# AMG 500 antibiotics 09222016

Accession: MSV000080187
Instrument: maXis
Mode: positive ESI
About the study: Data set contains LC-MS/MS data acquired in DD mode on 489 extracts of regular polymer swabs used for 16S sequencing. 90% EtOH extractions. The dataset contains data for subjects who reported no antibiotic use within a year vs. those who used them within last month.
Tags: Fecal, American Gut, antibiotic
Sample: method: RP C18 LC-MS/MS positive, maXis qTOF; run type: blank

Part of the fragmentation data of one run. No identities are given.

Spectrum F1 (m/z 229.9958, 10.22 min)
medium (10–50 %) at m/z 120.976 155.980 163.938 190.997 205.965 222.959.
strong (> 50 %) at m/z 133.975 169.909 193.129 226.939.

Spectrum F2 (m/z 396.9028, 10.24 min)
medium (10–50 %) at m/z 210.879 228.889 238.874 246.902 254.890 332.864 348.875 351.872.
strong (> 50 %) at m/z 256.883 350.869.

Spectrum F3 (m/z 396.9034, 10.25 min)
medium (10–50 %) at m/z 182.887 210.879 220.862 238.873 244.910 351.869 352.883.
strong (> 50 %) at m/z 228.893 256.886 350.871.

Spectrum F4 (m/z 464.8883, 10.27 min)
medium (10–50 %) at m/z 84.959 159.969 212.873 222.898 248.895 266.910 324.881 342.882 441.871.
strong (> 50 %) at m/z 418.849.

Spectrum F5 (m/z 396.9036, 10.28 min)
weak (≤ 10 %) at m/z 159.971 238.868.
medium (10–50 %) at m/z 182.884 226.892 228.887 254.884 274.896 348.876.
strong (> 50 %) at m/z 256.883 350.871.

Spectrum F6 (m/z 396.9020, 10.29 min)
weak (≤ 10 %) at m/z 210.878 226.897 238.874 348.870 360.849.
medium (10–50 %) at m/z 228.890 257.885 351.872.
strong (> 50 %) at m/z 256.887 350.871.

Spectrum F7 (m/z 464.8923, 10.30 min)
medium (10–50 %) at m/z 130.978 228.889 230.886 231.883 338.188 342.874 358.217 375.218 416.864.
strong (> 50 %) at m/z 418.857.

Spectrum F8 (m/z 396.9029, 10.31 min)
medium (10–50 %) at m/z 141.000 200.896 228.891 238.873 254.885 256.881 332.863 348.871 351.871.
strong (> 50 %) at m/z 350.868.

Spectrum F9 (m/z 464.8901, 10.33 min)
medium (10–50 %) at m/z 230.890 246.900 248.895 276.873 324.867 416.861 420.857 441.876 443.243.
strong (> 50 %) at m/z 418.857.

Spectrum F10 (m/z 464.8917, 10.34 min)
medium (10–50 %) at m/z 159.068 159.972 212.877 230.885 248.895 282.879 420.866 434.797 443.847.
strong (> 50 %) at m/z 418.860.

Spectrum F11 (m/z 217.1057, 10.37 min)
weak (≤ 10 %) at m/z 211.043.
medium (10–50 %) at m/z 81.071 128.943 133.928 134.990 135.933 135.948 155.011 165.961.
strong (> 50 %) at m/z 217.105.

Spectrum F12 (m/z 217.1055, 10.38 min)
medium (10–50 %) at m/z 100.945 113.964 114.964 117.933 131.974 154.987 158.975 159.970 206.019.
strong (> 50 %) at m/z 217.106.
